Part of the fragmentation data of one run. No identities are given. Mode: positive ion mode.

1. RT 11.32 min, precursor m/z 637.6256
n,m/z,RelativeIntensity
1,100.113,134
2,334.242,226
3,338.334,62
4,338.352,52
5,352.255,231
6,355.367,402
7,364.367,107
8,381.373,66
9,381.395,252
10,602.492,151
11,619.605,999
12,619.629,291
13,620.490,625
14,637.621,452

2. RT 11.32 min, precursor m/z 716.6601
n,m/z,RelativeIntensity
1,358.309,62
2,358.324,41
3,384.327,109
4,386.340,55
5,401.350,136
6,536.547,50
7,554.542,40
8,639.583,164
9,639.608,63
10,657.593,87
11,667.597,128
12,667.638,64
13,680.619,80
14,681.579,69
15,681.620,93
16,698.630,180
17,699.574,49
18,707.562,155
19,707.606,999

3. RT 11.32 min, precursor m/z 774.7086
n,m/z,RelativeIntensity
1,74.098,388
2,184.073,127
3,384.326,242
4,401.359,315
5,412.370,120
6,665.592,886
7,667.598,178
8,683.604,309
9,683.634,52
10,693.619,156
11,697.646,52
12,701.559,78
13,701.577,39
14,701.617,469
15,701.653,117
16,729.649,53
17,729.675,53
18,774.702,999

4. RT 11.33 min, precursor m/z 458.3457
n,m/z,RelativeIntensity
1,45.042,49
2,80.054,97
3,89.058,69
4,91.053,104
5,121.063,278
6,133.081,168
7,209.117,210
8,315.179,999
9,338.149,400
10,441.333,305
11,458.347,544

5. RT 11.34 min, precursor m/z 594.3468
n,m/z,RelativeIntensity
1,60.083,52
2,96.085,49
3,121.098,78
4,273.260,88
5,286.277,102
6,290.285,734
7,308.292,199
8,382.335,104
9,382.350,42
10,409.206,43
11,496.463,63
12,535.430,66
13,546.512,99
14,558.523,595
15,576.532,999
16,576.573,51
17,577.474,119
18,594.345,155

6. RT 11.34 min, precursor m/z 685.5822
n,m/z,RelativeIntensity
1,105.070,47
2,384.326,266
3,386.342,436
4,401.350,194
5,403.365,207
6,667.609,999

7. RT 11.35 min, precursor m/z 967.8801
n,m/z,RelativeIntensity
1,384.329,308
2,386.337,108
3,401.351,258
4,403.376,82
5,647.632,42
6,665.596,541
7,667.603,694
8,667.652,74
9,683.617,32
10,723.631,66
11,949.851,201
12,949.898,113
13,967.878,999

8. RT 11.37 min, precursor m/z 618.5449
n,m/z,RelativeIntensity
1,177.111,142
2,201.117,755
3,283.280,537
4,352.250,999
5,600.454,261
6,600.475,391

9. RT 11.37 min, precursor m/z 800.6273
n,m/z,RelativeIntensity
1,184.072,77
2,339.296,114
3,384.322,297
4,401.353,317
5,442.394,77
6,523.470,238
7,603.527,105
8,618.521,71
9,647.606,48
10,665.602,999
11,683.580,41
12,683.609,215
13,701.617,600
14,723.704,43
15,800.623,281

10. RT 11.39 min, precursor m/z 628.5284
n,m/z,RelativeIntensity
1,81.072,30
2,97.101,17
3,374.225,65
4,610.590,83
5,628.520,999

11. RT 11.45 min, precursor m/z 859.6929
n,m/z,RelativeIntensity
1,116.974,49
2,158.154,200
3,195.037,334
4,335.123,62
5,381.385,111
6,383.396,178
7,647.606,87
8,647.624,246
9,647.653,999
10,665.642,484
11,665.671,969
12,679.582,208
13,679.604,89
14,723.579,291
15,723.604,352
16,724.598,122
17,859.696,634

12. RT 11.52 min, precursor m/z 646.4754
n,m/z,RelativeIntensity
1,45.039,89
2,46.065,45
3,87.047,186
4,89.061,251
5,100.115,266
6,102.126,201
7,107.050,103
8,117.091,72
9,119.046,217
10,133.069,230
11,133.086,727
12,147.082,242
13,163.075,508
14,221.142,395
15,326.247,360
16,382.399,779
17,401.354,665
18,578.469,319
19,584.496,481
20,587.536,885
21,629.426,999

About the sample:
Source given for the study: unidentified soil organisms
Instrument: TripleTOF 5600
Material: soil
Method: positive mode, TripleTOF 5600
Project: Nitrogen deposition soil samples
MassIVE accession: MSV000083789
